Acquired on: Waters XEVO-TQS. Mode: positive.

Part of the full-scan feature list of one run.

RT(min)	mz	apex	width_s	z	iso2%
2.37	488.005	1.1e7	13	-	-
2.38	833.778	1.7e7	82	-	-
2.38	542.670	1.2e7	13	-	-
2.38	348.711	1.2e7	7	-	-
2.38	488.325	1.2e7	21	-	-
2.38	831.410	1.1e7	12	-	-
2.40	488.197	1.1e7	14	-	-
2.42	349.351	1.5e7	69	-	-
2.42	415.286	1.2e7	15	-	-
2.46	401.907	1.2e7	23	-	-
2.46	371.116	1.2e7	15	-	-
2.47	686.819	1.3e7	28	-	-
2.55	833.778	1.2e7	8	-	-
2.55	326.049	1.2e7	17	-	-
2.57	833.906	1.1e7	10	-	-
2.58	393.201	1.1e7	9	-	-
2.60	415.158	1.3e7	47	-	-
2.60	415.222	1.3e7	21	-	-
2.60	370.988	1.2e7	7	-	-
2.60	833.202	1.2e7	21	-	-
2.60	542.670	1.2e7	7	-	-
2.60	488.069	1.1e7	8	-	-
2.60	569.939	1.1e7	14	-	-
2.62	799.023	1.4e7	5	-	-
2.64	541.902	1.4e7	19	-	-
2.64	488.005	1.2e7	23	-	-
2.66	348.775	1.2e7	43	-	-
2.66	326.626	1.1e7	5	-	-
2.69	833.522	1.3e7	16	-	-
2.69	760.747	1.2e7	40	-	-
2.71	535.821	1.2e7	8	-	-
2.71	392.945	1.1e7	20	-	-
2.73	139.561	1.0e7	9	-	-
2.75	414.966	1.1e7	14	-	-
2.82	760.683	1.4e7	16	-	-
2.82	761.195	1.1e7	4	-	-
2.82	833.714	1.1e7	14	-	-
2.84	401.971	1.3e7	26	-	-
2.86	415.094	1.2e7	15	-	-
2.88	326.498	1.1e7	10	-	-
2.89	611.225	1.3e7	11	-	-
2.89	388.720	1.2e7	31	-	-
2.89	326.049	1.2e7	34	-	-
2.89	611.993	1.1e7	9	-	-
2.93	570.771	1.2e7	25	-	-
2.93	760.811	1.1e7	12	-	-
2.95	611.801	1.0e7	7	-	-
2.97	402.483	1.3e7	52	-	-
2.97	686.499	1.2e7	5	-	-
2.97	798.575	1.2e7	8	-	-
2.97	761.131	1.0e7	16	-	-
2.98	349.351	1.3e7	11	-	-
2.98	686.947	1.1e7	14	-	-
3.00	393.009	1.0e7	21	-	-
3.02	268.626	1.3e7	33	-	-
3.04	326.305	1.2e7	36	-	-
3.06	485.700	1.2e7	4	-	-
3.06	569.939	1.1e7	11	-	-
3.08	610.521	1.1e7	9	-	-
3.08	370.988	1.1e7	9	-	-
3.09	610.713	1.1e7	10	-	-
3.11	331.555	1.3e7	13	-	-
3.11	357.033	1.1e7	10	-	-
3.13	570.707	1.3e7	22	-	-
3.13	798.511	1.2e7	9	-	-
3.13	799.407	1.2e7	21	-	-
3.15	516.682	1.3e7	10	-	-
3.17	760.683	1.3e7	9	-	-
3.18	349.351	1.3e7	15	-	-
3.20	128.869	1.2e7	8	-	-
3.22	760.939	1.1e7	7	-	-
3.24	326.498	1.2e7	9	-	-
3.24	686.371	1.2e7	32	-	-
3.24	516.746	1.1e7	21	-	-
3.28	832.882	1.2e7	7	-	-
3.28	415.222	1.1e7	10	-	-
3.29	686.947	1.2e7	15	-	-
3.31	263.056	1.1e7	9	-	-
3.33	326.241	1.4e7	28	-	-
3.33	326.177	1.3e7	7	-	-
3.35	326.369	1.2e7	12	-	-
3.39	686.755	1.3e7	11	-	-
3.42	362.858	1.1e7	12	-	-
3.44	268.626	1.4e7	16	-	-
3.44	415.222	1.2e7	13	-	-
3.44	542.030	1.2e7	17	-	-
3.44	757.355	1.1e7	10	-	-
3.46	348.775	1.4e7	24	-	-
3.46	129.125	1.3e7	23	-	-
3.46	457.663	1.2e7	5	-	-
3.46	401.971	1.1e7	15	-	-
3.46	393.201	1.0e7	16	-	-
3.48	145.195	1.5e7	153	-	-
3.48	798.447	1.1e7	14	-	-
3.49	799.343	1.1e7	7	-	-
3.53	269.010	1.0e7	5	-	-
3.57	542.606	1.2e7	38	-	-
3.57	799.471	1.1e7	14	-	-
3.57	348.839	1.1e7	32	-	-
3.59	305.692	1.4e7	55	-	-
3.59	393.137	1.1e7	8	-	-
3.60	268.562	1.5e7	232	-	-
3.60	415.158	1.1e7	22	-	-
3.62	326.433	1.1e7	8	-	-
3.62	799.727	1.0e7	4	-	-
3.64	128.741	1.2e7	9	-	-
3.64	326.369	1.1e7	21	-	-
3.64	348.775	1.1e7	7	-	-
3.66	402.099	1.3e7	34	-	-
3.69	799.535	1.2e7	21	-	-
3.69	326.305	1.2e7	14	-	-
3.69	800.047	1.0e7	12	-	-
3.71	516.682	1.4e7	33	-	-
3.71	362.794	1.3e7	31	-	-
3.73	799.343	1.3e7	27	-	-
3.73	402.035	1.2e7	15	-	-
3.73	570.067	1.1e7	11	-	-
3.73	760.619	1.1e7	20	-	-
3.73	362.922	1.1e7	13	-	-
3.73	686.947	9.9e6	10	-	-
3.75	799.599	1.1e7	28	-	-
3.77	799.471	1.3e7	9	-	-
3.77	362.858	1.1e7	13	-	-
3.79	268.626	1.2e7	35	-	-
3.80	402.163	1.3e7	63	-	-
3.80	570.003	1.1e7	9	-	-
3.82	344.806	1.2e7	15	-	-
3.82	799.663	1.1e7	27	-	-
3.82	326.498	1.1e7	25	-	-
3.82	344.678	1.0e7	10	-	-
3.84	760.939	1.0e7	10	-	-
3.86	128.677	1.3e7	11	-	-
3.86	799.919	1.2e7	11	-	-
3.93	831.730	1.2e7	16	-	-
3.95	402.419	1.3e7	46	-	-
3.95	832.178	1.0e7	7	-	-
3.97	358.249	1.1e7	14	-	-
3.99	570.323	1.3e7	19	-	-
3.99	761.003	1.0e7	19	-	-
4.00	831.922	1.3e7	23	-	-
4.02	344.870	1.1e7	19	-	-
4.06	402.291	1.3e7	27	-	-
4.06	357.161	1.3e7	8	-	-
4.06	542.606	1.1e7	12	-	-
4.08	140.393	1.7e7	60	-	-
4.08	760.683	1.1e7	13	-	-
4.08	686.307	1.1e7	19	-	-
4.10	345.062	1.3e7	9	-	-
4.10	609.625	1.2e7	16	-	-
4.11	252.813	1.0e7	4	-	-
4.13	402.227	1.2e7	13	-	-
4.17	460.159	1.3e7	69	-	-
4.17	460.543	1.3e7	21	-	-
4.17	799.599	1.2e7	16	-	-
4.19	239.754	1.2e7	23	-	-
4.19	570.131	1.1e7	14	-	-
4.19	757.355	1.0e7	10	-	-
4.20	362.922	1.1e7	7	-	-
4.22	144.683	1.7e7	163	-	-
4.22	262.480	1.5e7	49	-	-
4.22	610.201	1.2e7	16	-	-
4.24	460.095	1.4e7	42	-	-
4.26	799.791	1.3e7	60	-	-
4.26	542.542	1.1e7	35	-	-
4.28	610.329	1.1e7	15	-	-
4.28	348.839	1.0e7	11	-	-
4.28	326.498	1.0e7	8	-	-
4.30	831.922	1.1e7	11	-	-
4.31	570.451	1.4e7	32	-	-
4.31	348.775	1.0e7	9	-	-
4.35	800.047	1.1e7	28	-	-
4.37	362.858	1.2e7	14	-	-
4.37	760.811	1.1e7	5	-	-
4.40	610.265	1.1e7	13	-	-
4.40	570.323	1.1e7	8	-	-
4.42	760.619	1.2e7	13	-	-
4.42	402.035	1.1e7	8	-	-
4.44	609.689	1.3e7	116	-	-
4.44	487.877	1.1e7	11	-	-
4.46	460.480	1.2e7	17	-	-
4.48	542.414	1.4e7	43	-	-
4.48	349.287	1.3e7	23	-	-
4.48	349.031	1.2e7	8	-	-
4.50	263.248	1.7e7	60	-	-
4.50	144.619	1.6e7	140	-	-
4.50	305.692	1.1e7	8	-	-
4.51	268.754	1.6e7	4	-	-
4.51	262.480	1.5e7	15	-	-
4.51	144.555	1.5e7	114	-	-
4.51	268.626	1.5e7	8	-	-
4.51	359.210	1.4e7	12	-	-
4.53	356.393	1.7e7	188	-	-
4.53	387.760	1.2e7	21	-	-
4.57	460.352	1.3e7	17	-	-
4.59	609.625	1.3e7	29	-	-
4.62	251.149	1.2e7	26	-	-
4.62	180.471	1.2e7	8	-	-
4.64	542.030	1.1e7	10	-	-
4.64	252.621	1.1e7	13	-	-
4.66	161.905	1.3e7	10	-	-
4.66	161.841	1.1e7	14	-	-
4.68	542.542	1.2e7	11	-	-
4.68	760.811	1.1e7	13	-	-
4.70	356.457	1.7e7	216	-	-
4.71	161.777	1.2e7	15	-	-
4.73	542.478	1.4e7	13	-	-
4.75	799.599	1.3e7	14	-	-
4.75	460.031	1.3e7	27	-	-
4.75	610.329	1.1e7	10	-	-
4.75	570.323	1.1e7	21	-	-
4.77	460.415	1.1e7	12	-	-
4.79	460.480	1.2e7	9	-	-
4.81	161.905	1.4e7	11	-	-
4.81	388.656	1.3e7	96	-	-
4.81	250.573	1.3e7	14	-	-
4.81	610.265	1.2e7	13	-	-
4.81	162.097	1.2e7	21	-	-
4.81	402.099	1.1e7	39	-	-
4.82	359.210	1.3e7	19	-	-
4.82	460.543	1.2e7	5	-	-
4.82	349.159	1.1e7	11	-	-
4.86	140.393	1.4e7	21	-	-
4.86	799.855	1.3e7	102	-	-
4.86	445.885	1.3e7	44	-	-
4.88	686.371	1.2e7	4	-	-
4.91	334.756	1.3e7	16	-	-
4.93	268.562	1.2e7	12	-	-
4.93	534.285	1.2e7	15	-	-
4.95	357.161	1.5e7	78	-	-
4.95	362.794	1.4e7	88	-	-
4.95	356.329	1.3e7	67	-	-
4.95	446.013	1.2e7	15	-	-
4.97	460.352	1.1e7	7	-	-
4.97	686.435	1.1e7	14	-	-
4.99	542.094	1.4e7	39	-	-
4.99	683.362	1.2e7	10	-	-
5.01	542.542	1.2e7	22	-	-
5.01	460.095	1.1e7	13	-	-
5.02	542.350	1.4e7	84	-	-
5.02	402.035	1.1e7	9	-	-
5.06	326.433	1.1e7	7	-	-
5.08	541.966	1.1e7	16	-	-
5.08	401.971	1.1e7	7	-	-
5.10	161.713	1.3e7	10	-	-
5.10	610.265	1.3e7	13	-	-
5.10	305.692	1.2e7	23	-	-
5.10	445.821	1.2e7	21	-	-
5.11	516.170	1.5e7	14	-	-
5.11	578.260	1.3e7	16	-	-
5.13	578.068	1.3e7	14	-	-
5.15	460.480	1.1e7	14	-	-
5.17	459.967	1.3e7	20	-	-
5.17	402.419	1.3e7	37	-	-
5.17	622.106	1.2e7	20	-	-
5.21	799.727	1.5e7	109	-	-
5.22	460.352	1.2e7	14	-	-
5.22	445.949	1.2e7	27	-	-
5.24	799.919	1.3e7	62	-	-
5.24	460.031	1.2e7	12	-	-
5.24	801.007	1.2e7	15	-	-
5.26	542.222	1.4e7	68	-	-
5.26	799.791	1.3e7	39	-	-
5.26	460.415	1.2e7	11	-	-
5.28	760.875	1.1e7	7	-	-
5.28	800.175	1.1e7	10	-	-
5.32	388.656	1.1e7	12	-	-
5.33	799.663	1.4e7	95	-	-
5.33	686.499	1.1e7	9	-	-
5.37	161.649	1.3e7	19	-	-
5.37	161.713	1.3e7	28	-	-
5.39	800.559	1.3e7	9	-	-
5.41	516.426	1.1e7	5	-	-
5.42	534.413	1.3e7	16	-	-
5.42	542.478	1.3e7	56	-	-
5.42	610.201	1.3e7	81	-	-
5.42	446.141	1.1e7	8	-	-
5.44	799.983	1.3e7	49	-	-
5.44	800.047	1.2e7	23	-	-
5.44	334.756	1.2e7	17	-	-
5.44	490.053	1.2e7	14	-	-
5.46	799.407	1.6e7	196	-	-
5.46	799.791	1.4e7	37	-	-
5.46	542.094	1.2e7	24	-	-
5.48	799.535	1.4e7	140	-	-
5.48	534.541	1.2e7	8	-	-
5.50	578.324	1.4e7	43	-	-
5.52	445.757	1.2e7	5	-	-
5.53	542.286	1.3e7	97	-	-
5.53	341.861	1.2e7	8	-	-
5.55	542.414	1.3e7	78	-	-
5.57	799.279	1.6e7	245	-	-
5.57	516.426	1.3e7	13	-	-
5.57	533.901	1.2e7	12	-	-
5.59	609.561	1.2e7	31	-	-
5.59	489.989	1.1e7	8	-	-
5.61	490.181	1.3e7	20	-	-
5.62	683.362	1.6e7	36	-	-
5.64	144.683	1.3e7	28	-	-
5.66	459.903	1.3e7	24	-	-
5.68	534.477	1.2e7	22	-	-
5.70	798.959	1.7e7	262	-	-
5.72	445.821	1.3e7	28	-	-
5.72	516.170	1.3e7	7	-	-
5.72	533.773	1.2e7	11	-	-
5.75	402.035	1.3e7	45	-	-
5.75	490.309	1.2e7	9	-	-
5.75	305.692	1.2e7	13	-	-
5.77	487.813	1.5e7	50	-	-
5.77	516.554	1.3e7	10	-	-
5.79	357.161	1.4e7	42	-	-
5.79	490.053	1.3e7	17	-	-
5.79	800.111	1.2e7	17	-	-
5.79	516.362	1.2e7	11	-	-
5.81	401.971	1.3e7	33	-	-
5.81	799.919	1.3e7	17	-	-
5.83	542.158	1.6e7	128	-	-
5.86	686.371	1.7e7	131	-	-
5.86	533.837	1.3e7	14	-	-
5.86	542.222	1.3e7	15	-	-
5.88	621.978	1.4e7	13	-	-
5.90	341.925	1.4e7	25	-	-
5.90	341.413	1.2e7	8	-	-
5.90	577.812	1.1e7	12	-	-
5.95	799.471	1.5e7	98	-	-
5.95	358.249	1.4e7	44	-	-
5.97	459.903	1.2e7	12	-	-
5.99	798.383	1.6e7	90	-	-
6.01	489.861	1.2e7	16	-	-
6.03	516.042	1.2e7	11	-	-
6.03	490.309	1.2e7	10	-	-
6.04	145.067	1.5e7	32	-	-
6.04	446.013	1.3e7	10	-	-
6.04	356.329	1.3e7	10	-	-
6.04	799.983	1.2e7	14	-	-
6.06	799.343	1.5e7	156	-	-
6.06	445.885	1.3e7	44	-	-
6.08	402.099	1.5e7	79	-	-
6.08	446.077	1.4e7	16	-	-
6.08	161.713	1.4e7	35	-	-
6.08	161.649	1.2e7	9	-	-
6.10	799.599	1.5e7	74	-	-
6.10	609.561	1.4e7	15	-	-
6.13	445.821	1.4e7	21	-	-
6.17	542.222	1.3e7	8	-	-
6.21	542.158	1.2e7	13	-	-
6.23	710.182	1.2e7	8	-	-
6.26	799.215	1.7e7	224	-	-
6.26	683.362	1.4e7	16	-	-
6.26	489.989	1.3e7	20	-	-
6.28	750.826	1.3e7	12	-	-
6.28	161.649	1.2e7	10	-	-
6.30	609.881	1.4e7	71	-	-
6.30	339.877	1.3e7	12	-	-
6.33	144.811	1.4e7	26	-	-
6.35	622.234	1.4e7	48	-	-
6.35	622.042	1.4e7	46	-	-
6.35	145.131	1.2e7	7	-	-
6.37	339.621	1.4e7	10	-	-
6.39	686.435	1.5e7	56	-	-
6.39	144.939	1.3e7	11	-	-
6.41	760.939	1.6e7	153	-	-
6.43	180.535	1.5e7	22	-	-
6.43	490.053	1.4e7	23	-	-
6.43	799.727	1.3e7	14	-	-
6.44	515.978	1.5e7	20	-	-
6.44	446.013	1.4e7	28	-	-
6.50	761.195	1.5e7	37	-	-
6.50	445.821	1.3e7	20	-	-
6.52	402.291	1.6e7	152	-	-
6.52	145.067	1.4e7	24	-	-
6.52	402.419	1.3e7	11	-	-
6.52	446.141	1.3e7	10	-	-
6.54	445.885	1.4e7	10	-	-
6.54	161.584	1.3e7	9	-	-
6.55	686.499	1.4e7	25	-	-
6.55	609.689	1.3e7	9	-	-
6.59	761.259	1.4e7	26	-	-
6.61	339.621	1.6e7	10	-	-
6.61	445.949	1.5e7	61	-	-
6.61	622.106	1.5e7	45	-	-
6.61	339.493	1.4e7	33	-	-
6.63	798.447	1.7e7	194	-	-
6.63	610.073	1.4e7	26	-	-
6.63	533.837	1.3e7	28	-	-
6.64	144.811	1.3e7	19	-	-
6.64	622.426	1.3e7	10	-	-
6.68	402.355	1.3e7	19	-	-
6.70	402.099	1.4e7	38	-	-
6.70	621.978	1.4e7	12	-	-
6.72	666.080	1.5e7	20	-	-
6.72	609.881	1.3e7	14	-	-
6.74	240.522	1.4e7	23	-	-
6.75	401.971	1.5e7	28	-	-
6.75	402.035	1.4e7	28	-	-
6.75	445.885	1.4e7	8	-	-
6.77	683.362	1.5e7	35	-	-
6.77	533.773	1.3e7	11	-	-
6.79	799.471	1.4e7	13	-	-
6.81	388.592	1.7e7	21	-	-
6.83	686.499	1.3e7	8	-	-
